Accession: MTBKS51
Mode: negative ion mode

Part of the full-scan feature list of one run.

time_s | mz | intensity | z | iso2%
193 | 146.015 | 3.0e0 | - | -
194 | 1297.415 | 4.1e0 | - | -
194 | 619.965 | 3.0e0 | - | -
194 | 164.895 | 3.0e0 | - | -
194 | 117.929 | 7.1e0 | - | -
196 | 262.856 | 5.9e0 | - | -
196 | 475.175 | 5.1e0 | - | -
196 | 768.156 | 3.0e0 | - | -
197 | 128.928 | 3.4e0 | - | -
198 | 713.219 | 2.1e1 | - | -
198 | 178.982 | 9.8e0 | - | -
198 | 134.867 | 6.1e0 | - | -
199 | 784.161 | 2.8e1 | - | -
199 | 708.223 | 3.0e0 | - | -
199 | 102.947 | 2.0e1 | - | -
199 | 146.934 | 1.1e1 | - | -
200 | 784.148 | 2.7e1 | - | -
201 | 183.017 | 1.5e1 | - | -
201 | 380.037 | 1.4e1 | - | -
201 | 134.984 | 1.1e1 | - | -
201 | 162.980 | 9.1e0 | - | -
203 | 497.080 | 3.4e1 | - | -
203 | 152.897 | 2.7e1 | - | -
204 | 821.172 | 3.9e1 | - | -
204 | 461.033 | 3.7e1 | - | -
204 | 935.054 | 3.6e1 | - | -
204 | 1026.161 | 2.8e1 | - | -
204 | 1447.125 | 2.5e1 | - | -
204 | 448.562 | 2.4e1 | - | -
204 | 462.043 | 2.1e1 | - | -
204 | 956.187 | 1.8e1 | - | -
204 | 115.920 | 1.3e1 | - | -
204 | 868.064 | 3.6e1 | - | -
204 | 928.096 | 3.2e1 | - | -
204 | 703.073 | 2.2e1 | - | -
204 | 696.904 | 1.6e1 | - | -
205 | 489.027 | 2.9e1 | - | -
205 | 517.978 | 3.8e1 | - | -
205 | 600.948 | 1.3e1 | - | -
205 | 511.013 | 1.2e1 | - | -
205 | 567.002 | 1.1e1 | - | -
205 | 210.902 | 1.1e1 | - | -
205 | 485.017 | 1.1e1 | - | -
206 | 184.872 | 9.1e0 | - | -
207 | 530.036 | 3.2e1 | - | -
207 | 179.074 | 6.2e0 | - | -
208 | 116.929 | 2.5e1 | - | -
208 | 460.084 | 1.3e1 | - | -
209 | 102.949 | 1.6e1 | - | -
209 | 134.987 | 7.5e0 | - | -
209 | 841.236 | 3.0e0 | - | -
212 | 102.953 | 2.0e1 | - | -
212 | 1216.898 | 6.1e0 | - | -
213 | 624.146 | 4.0e1 | - | -
213 | 118.996 | 9.1e0 | - | -
213 | 114.945 | 4.1e0 | - | -
213 | 408.128 | 1.6e1 | - | -
214 | 455.097 | 3.7e1 | - | -
214 | 756.215 | 2.7e1 | - | -
214 | 183.013 | 1.9e1 | - | -
214 | 784.162 | 1.6e1 | - | -
214 | 117.928 | 9.1e0 | - | -
214 | 591.006 | 5.1e0 | - | -
215 | 451.043 | 2.8e1 | - | -
215 | 116.924 | 2.7e1 | - | -
215 | 146.935 | 8.1e0 | - | -
215 | 132.868 | 5.1e0 | - | -
215 | 306.069 | 4.4e0 | - | -
215 | 463.040 | 9.1e0 | - | -
215 | 275.149 | 6.1e0 | - | -
216 | 134.869 | 5.1e0 | - | -
216 | 162.986 | 1.3e1 | - | -
217 | 901.262 | 7.1e0 | - | -
217 | 611.146 | 9.5e0 | - | -
218 | 537.112 | 2.6e1 | - | -
218 | 372.037 | 2.5e1 | - | -
218 | 813.309 | 9.1e0 | - | -
219 | 829.304 | 8.7e0 | - | -
219 | 262.857 | 5.1e0 | - | -
219 | 449.057 | 1.9e1 | - | -
220 | 146.936 | 1.2e1 | - | -
220 | 162.979 | 6.4e0 | - | -
220 | 464.053 | 6.1e0 | - | -
220 | 173.873 | 8.1e0 | - | -
221 | 299.080 | 3.5e1 | - | -
221 | 783.239 | 3.0e0 | - | -
221 | 247.060 | 2.7e1 | - | -
221 | 118.927 | 3.0e0 | - | -
222 | 509.090 | 3.8e1 | - | -
222 | 455.111 | 3.1e1 | - | -
223 | 172.096 | 1.2e1 | - | -
223 | 134.986 | 1.1e1 | - | -
223 | 103.923 | 9.4e0 | - | -
224 | 385.107 | 3.3e1 | - | -
225 | 1134.305 | 3.5e1 | - | -
225 | 386.124 | 1.6e1 | - | -
225 | 792.117 | 2.9e1 | - | -
225 | 840.134 | 2.2e1 | - | -
225 | 101.021 | 1.3e1 | - | -
226 | 448.056 | 1.8e1 | - | -
